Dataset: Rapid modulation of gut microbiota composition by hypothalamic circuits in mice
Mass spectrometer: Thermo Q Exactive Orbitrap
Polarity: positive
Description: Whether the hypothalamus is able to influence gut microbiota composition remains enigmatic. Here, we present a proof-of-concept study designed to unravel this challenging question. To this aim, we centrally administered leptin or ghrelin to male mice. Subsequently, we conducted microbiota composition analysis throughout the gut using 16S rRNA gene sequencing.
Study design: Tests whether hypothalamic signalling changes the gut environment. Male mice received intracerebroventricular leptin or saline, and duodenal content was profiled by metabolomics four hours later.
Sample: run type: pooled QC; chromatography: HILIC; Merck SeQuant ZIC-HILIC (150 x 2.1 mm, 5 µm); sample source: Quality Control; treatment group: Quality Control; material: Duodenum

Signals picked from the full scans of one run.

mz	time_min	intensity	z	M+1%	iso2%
446.296	14.44	4.4e4	-	-	-
229.129	14.44	4.2e4	-	-	-
389.239	14.44	4.2e4	-	-	-
607.229	14.50	1.8e5	-	-	-
204.087	14.50	1.4e5	-	-	-
101.071	14.50	8.9e4	-	-	-
110.060	14.50	8.4e4	-	-	-
154.097	14.50	8.4e4	-	-	-
97.040	14.50	7.3e4	-	-	-
114.081	14.50	4.5e4	-	-	-
184.080	14.55	1.6e6	-	-	-
123.055	14.55	9.0e5	-	-	-
84.057	14.55	6.4e5	-	-	-
184.089	14.55	3.1e5	-	-	-
326.181	14.55	1.7e5	-	-	-
140.011	14.55	1.4e5	-	-	-
286.597	14.55	5.9e4	-	-	-
114.052	14.55	5.9e4	-	-	-
124.087	14.55	5.6e4	-	-	-
114.049	14.55	5.2e4	-	-	-
132.113	14.55	5.0e4	-	-	-
440.336	14.55	4.4e4	-	-	-
185.071	14.60	1.2e6	-	-	-
297.132	14.60	1.1e6	1	9	-
125.000	14.60	1.1e6	-	-	-
222.029	14.60	9.8e5	-	-	-
389.121	14.60	9.7e5	1	14	-
384.771	14.60	5.8e5	2	49	-
67.042	14.60	5.2e5	1	7	-
98.984	14.60	3.6e5	-	-	-
166.026	14.60	3.6e5	-	-	-
117.066	14.60	3.5e5	-	-	-
131.081	14.60	3.1e5	-	-	-
114.099	14.60	2.5e5	-	-	-
572.188	14.60	2.5e5	-	-	-
394.099	14.60	2.1e5	-	-	-
733.272	14.60	2.0e5	-	-	-
469.663	14.60	1.8e5	-	-	-
91.783	14.60	1.7e5	-	-	-
302.565	14.60	1.6e5	-	-	-
